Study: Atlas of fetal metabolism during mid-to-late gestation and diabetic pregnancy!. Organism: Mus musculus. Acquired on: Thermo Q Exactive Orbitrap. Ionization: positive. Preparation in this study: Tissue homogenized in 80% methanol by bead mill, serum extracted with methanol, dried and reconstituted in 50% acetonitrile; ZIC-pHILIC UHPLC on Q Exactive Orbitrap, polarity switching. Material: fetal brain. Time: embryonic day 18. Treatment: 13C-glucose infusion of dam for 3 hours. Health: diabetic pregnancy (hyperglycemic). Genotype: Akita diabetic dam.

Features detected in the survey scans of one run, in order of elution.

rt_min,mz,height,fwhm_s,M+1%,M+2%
1.67,81.0693,1.4e5,30,-,-
1.67,175.0963,1.2e5,18,-,-
1.67,280.2924,1.2e5,15,-,-
1.67,299.4428,1.2e5,32,-,-
1.67,339.3447,1.1e5,24,-,-
1.67,141.1366,1.1e5,18,-,-
1.67,135.0802,8.5e4,30,-,-
1.72,256.2492,1.9e5,24,-,-
1.72,254.2475,1.9e5,24,-,-
1.72,420.2007,1.8e5,15,-,-
1.72,325.2480,1.8e5,12,-,-
1.72,212.2004,1.7e5,30,-,-
1.72,364.3414,1.7e5,24,-,-
1.72,300.2893,1.6e5,30,-,-
1.72,196.1693,1.6e5,30,-,-
1.72,256.3716,1.6e5,21,-,-
1.72,280.2003,1.5e5,18,-,-
1.72,149.1322,1.4e5,18,-,-
1.72,224.2005,1.3e5,24,-,-
1.72,261.2208,1.1e5,35,-,-
1.77,336.2502,1.8e5,21,-,-
1.77,436.1957,1.8e5,18,-,-
1.77,256.1525,1.8e5,15,-,-
1.77,256.2207,1.6e5,24,-,-
1.77,256.3103,1.5e5,27,-,-
1.77,365.3002,1.4e5,12,-,-
1.77,288.2526,1.2e5,18,-,-
1.77,107.0704,1.2e5,15,-,-
1.77,248.1640,1.1e5,21,-,-
1.77,453.4406,9.9e4,12,-,-
1.77,329.2793,9.8e4,15,-,-
1.77,135.1166,9.7e4,18,-,-
1.82,155.1064,1.9e5,33,-,-
1.82,388.2531,1.8e5,18,-,-
1.82,257.2222,1.5e5,21,-,-
1.82,266.2053,1.3e5,12,-,-
1.82,230.2104,1.3e5,12,-,-
1.82,480.3079,1.2e5,12,-,-
1.82,284.2430,9.8e4,12,-,-
1.86,243.2062,1.9e5,12,-,-
